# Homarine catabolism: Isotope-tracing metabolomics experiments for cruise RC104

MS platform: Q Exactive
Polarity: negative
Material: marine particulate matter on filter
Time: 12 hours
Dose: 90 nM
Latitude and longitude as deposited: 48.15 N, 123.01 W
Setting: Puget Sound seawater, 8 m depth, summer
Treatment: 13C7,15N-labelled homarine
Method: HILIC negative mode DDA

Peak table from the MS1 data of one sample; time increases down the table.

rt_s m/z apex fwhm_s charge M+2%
611 225.0254 2.8e4 9 - -
611 176.9750 2.4e4 13 - -
611 230.9141 2.2e4 20 - -
611 80.9109 1.7e4 13 - -
611 239.1397 1.7e4 16 - -
611 61.0038 1.4e4 10 - -
612 145.0509 9.8e4 5 - -
612 131.0352 7.6e4 8 - -
612 133.0508 6.6e4 10 - -
612 98.9727 6.1e4 11 - -
612 172.8312 2.9e4 22 - -
612 168.0327 2.3e4 11 - -
612 299.0159 2.2e4 7 - -
612 204.9857 2.2e4 10 - -
612 311.9119 2.0e4 23 - -
612 301.0130 1.4e4 12 - -
612 272.8958 1.3e4 9 - -
613 134.0348 7.7e4 15 - -
613 156.9900 5.2e4 14 - -
613 332.9159 5.0e4 16 - -
613 252.9413 4.0e4 69 - -
613 313.9082 3.3e4 12 - -
613 174.8282 2.6e4 27 - -
613 331.9187 2.1e4 19 - -
613 141.0659 2.0e4 28 - -
613 223.0286 2.0e4 19 - -
613 216.9336 1.7e4 12 - -
613 113.0344 1.7e4 18 - -
613 172.0274 1.6e4 37 - -
615 148.8628 8.1e4 15 - -
615 212.9393 8.0e4 15 - -
615 65.0132 7.5e4 6 - -
615 214.9366 6.7e4 11 - -
615 228.9170 3.0e4 21 - -
615 97.9727 1.5e4 15 - -
615 161.0459 1.4e4 22 - -
615 206.9828 1.4e4 11 - -
616 258.9210 4.4e4 17 - -
616 293.1757 3.1e4 12 - -
616 232.9242 3.0e4 16 - -
616 234.9307 1.6e4 21 - -
618 145.0509 7.2e4 5 - -
618 246.0569 5.9e4 65 - -
618 328.1684 1.9e4 26 - -
618 251.9450 1.7e4 14 - -
618 165.0241 1.5e4 14 - -
618 276.9316 1.5e4 20 - -
619 96.9209 9.6e4 73 - -
619 61.1148 7.0e4 11 - -
619 116.0027 6.5e4 20 - -
619 87.0075 4.1e4 47 - -
619 211.2801 2.3e4 15 - -
621 197.9573 2.1e4 19 - -
621 61.0257 1.9e4 12 - -
622 198.9537 6.8e4 63 - -
622 163.0271 4.6e4 11 - -
622 346.8910 2.7e4 41 - -
622 196.0642 1.8e4 56 - -
622 172.9570 1.7e4 28 - -
622 171.0034 1.3e4 42 - -
623 270.1114 1.9e4 16 - -
623 254.9385 1.6e4 25 - -
623 252.0754 1.4e4 6 - -
625 98.9727 6.8e4 9 - -
625 160.8426 5.2e4 6 - -
625 206.1624 1.3e4 16 - -
626 96.9624 4.1e4 24 - -
626 177.0773 1.5e4 13 - -
626 98.9591 1.5e4 5 - -
626 197.9725 1.3e4 28 - -
627 159.0765 7.8e4 22 - -
627 92.9586 6.1e4 38 - -
627 66.0085 2.2e4 24 - -
629 131.0352 6.2e4 9 - -
629 148.0506 5.9e4 11 - -
629 118.0398 5.5e4 9 - -
629 171.0668 4.5e4 11 - -
629 159.0668 3.1e4 23 - -
629 198.0778 2.2e4 5 - -
629 119.0239 1.6e4 9 - -
630 116.0026 6.2e4 6 - -
630 133.0508 4.7e4 12 - -
630 286.8799 3.4e4 46 - -
630 61.0165 2.2e4 8 - -
630 89.0132 2.1e4 6 - -
630 211.2803 1.9e4 11 - -
630 189.0775 1.8e4 18 - -
630 133.0396 1.7e4 9 - -
630 110.0235 1.6e4 26 - -
630 160.0506 1.6e4 17 - -
630 140.0455 1.5e4 21 - -
630 171.0767 1.5e4 21 - -
630 91.9654 1.4e4 20 - -
631 145.0509 9.1e4 12 - -
631 157.0511 4.8e4 11 - -
631 111.0188 3.1e4 13 - -
631 125.9452 2.7e4 39 - -
631 96.9587 1.8e4 7 - -
631 172.0620 1.7e4 9 - -
631 169.0061 1.3e4 8 - -
